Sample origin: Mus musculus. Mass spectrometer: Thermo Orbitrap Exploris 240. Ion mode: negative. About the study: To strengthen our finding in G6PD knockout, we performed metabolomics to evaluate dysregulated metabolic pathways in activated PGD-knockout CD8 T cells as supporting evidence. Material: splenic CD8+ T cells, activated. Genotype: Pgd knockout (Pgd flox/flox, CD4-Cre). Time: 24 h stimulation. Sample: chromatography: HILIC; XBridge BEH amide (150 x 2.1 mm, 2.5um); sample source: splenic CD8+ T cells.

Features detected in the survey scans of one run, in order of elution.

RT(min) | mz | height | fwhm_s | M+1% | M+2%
4.98 | 87.973 | 5.5e5 | 20 | - | -
5.01 | 121.030 | 2.6e5 | 9 | - | -
5.01 | 195.976 | 2.6e5 | 15 | - | -
5.03 | 92.928 | 6.1e5 | 9 | - | -
5.06 | 142.973 | 5.7e5 | 12 | - | -
5.06 | 140.976 | 5.3e5 | 15 | - | -
5.06 | 89.970 | 4.2e5 | 17 | - | -
5.15 | 142.973 | 7.8e5 | 6 | - | -
5.15 | 87.973 | 7.6e5 | 6 | - | -
5.15 | 140.976 | 7.5e5 | 6 | - | -
5.15 | 195.976 | 4.6e5 | 9 | - | -
5.15 | 192.067 | 4.2e5 | 6 | - | -
5.15 | 125.946 | 2.9e5 | 14 | - | -
5.15 | 123.949 | 2.7e5 | 14 | - | -
5.18 | 74.940 | 3.6e5 | 25 | - | -
5.20 | 89.970 | 5.7e5 | 7 | - | -
5.22 | 223.798 | 2.8e5 | 89 | - | -
5.25 | 192.067 | 4.1e5 | 11 | - | -
5.27 | 89.015 | 3.8e4 | 63 | - | -
5.32 | 89.024 | 5.4e5 | 15 | - | -
5.32 | 125.946 | 4.1e5 | 10 | - | -
5.32 | 202.929 | 6.5e4 | 87 | - | -
5.34 | 195.976 | 7.8e5 | 11 | - | -
5.34 | 74.940 | 4.4e5 | 10 | - | -
5.34 | 144.970 | 4.2e5 | 18 | - | -
5.34 | 197.973 | 3.7e5 | 17 | - | -
5.34 | 108.920 | 2.7e5 | 18 | - | -
5.34 | 128.999 | 2.3e5 | 11 | - | -
5.38 | 89.024 | 5.8e5 | 5 | - | -
5.38 | 92.928 | 4.8e5 | 30 | - | -
5.38 | 200.932 | 1.4e5 | 82 | - | -
5.38 | 198.935 | 1.0e5 | 81 | - | -
5.45 | 98.967 | 7.6e5 | 42 | - | -
5.45 | 89.024 | 5.6e5 | 12 | - | -
5.45 | 227.067 | 5.4e4 | 41 | - | -
5.47 | 125.946 | 6.1e5 | 9 | - | -
5.47 | 144.970 | 6.1e5 | 8 | - | -
5.47 | 108.920 | 3.5e5 | 8 | - | -
5.47 | 112.986 | 3.1e5 | 37 | - | -
5.49 | 98.967 | 7.4e5 | 4 | - | -
5.49 | 74.940 | 5.2e5 | 6 | - | -
5.51 | 134.865 | 8.7e5 | 9 | - | -
5.51 | 123.950 | 5.9e5 | 6 | - | -
5.51 | 263.044 | 2.0e5 | 41 | 12 | 3
5.54 | 197.973 | 6.4e5 | 12 | - | -
5.56 | 169.070 | 5.9e4 | 60 | - | -
5.58 | 123.949 | 6.7e5 | 6 | - | -
5.60 | 144.970 | 7.2e5 | 8 | - | -
5.62 | 123.950 | 6.7e5 | 6 | - | -
5.62 | 89.024 | 5.6e5 | 9 | - | -
5.64 | 108.920 | 4.2e5 | 13 | - | -
5.66 | 150.056 | 1.2e5 | 57 | 7 | -
5.66 | 265.041 | 5.7e4 | 41 | - | -
5.66 | 206.040 | 5.3e4 | 55 | - | -
5.68 | 123.949 | 7.3e5 | 5 | - | -
5.68 | 74.940 | 5.6e5 | 14 | - | -
5.68 | 106.923 | 4.0e5 | 27 | - | -
5.68 | 224.007 | 4.7e4 | 39 | - | -
5.68 | 169.007 | 4.3e4 | 31 | - | -
5.68 | 171.004 | 4.0e4 | 35 | - | -
5.68 | 222.010 | 3.7e4 | 35 | - | -
5.71 | 204.043 | 1.7e5 | 56 | - | -
5.75 | 123.949 | 7.6e5 | 5 | - | -
5.75 | 89.024 | 5.9e5 | 10 | - | -
5.75 | 74.940 | 5.5e5 | 8 | - | -
5.77 | 125.946 | 7.8e5 | 14 | - | -
5.77 | 249.063 | 9.7e4 | 47 | - | -
5.79 | 168.067 | 7.7e5 | 62 | - | -
5.85 | 123.949 | 7.8e5 | 9 | - | -
5.85 | 166.051 | 5.3e4 | 58 | - | -
5.87 | 132.868 | 7.9e5 | 9 | - | -
5.94 | 74.940 | 5.7e5 | 13 | - | -
5.98 | 108.920 | 4.6e5 | 18 | - | -
6.00 | 106.923 | 4.5e5 | 20 | - | -
6.02 | 125.946 | 8.1e5 | 20 | - | -
6.06 | 123.902 | 6.4e5 | 7 | - | -
6.06 | 89.024 | 6.1e5 | 19 | - | -
6.12 | 134.866 | 7.8e5 | 45 | - | -
6.12 | 108.920 | 5.1e5 | 9 | - | -
6.12 | 70.947 | 5.1e4 | 10 | - | -
6.18 | 127.944 | 2.9e5 | 55 | - | -
6.22 | 74.940 | 6.5e5 | 14 | - | -
6.26 | 74.940 | 6.3e5 | 5 | - | -
6.26 | 89.024 | 6.1e5 | 27 | - | -
6.26 | 108.920 | 5.5e5 | 12 | - | -
6.28 | 106.923 | 5.3e5 | 16 | - | -
6.28 | 192.067 | 4.9e5 | 49 | - | -
6.28 | 92.928 | 2.6e5 | 5 | - | -
6.37 | 123.902 | 5.4e5 | 12 | - | -
6.39 | 74.940 | 6.8e5 | 9 | - | -
6.39 | 192.067 | 5.0e5 | 6 | - | -
6.43 | 106.923 | 5.8e5 | 9 | - | -
6.47 | 178.950 | 2.7e5 | 65 | - | -
6.49 | 74.940 | 7.1e5 | 7 | - | -
6.49 | 192.067 | 5.1e5 | 6 | - | -
6.51 | 87.972 | 6.2e4 | 5 | - | -
6.55 | 192.067 | 5.6e5 | 5 | - | -
6.55 | 123.902 | 5.0e5 | 10 | - | -
6.57 | 108.920 | 6.5e5 | 15 | - | -
6.59 | 127.944 | 3.7e5 | 24 | - | -
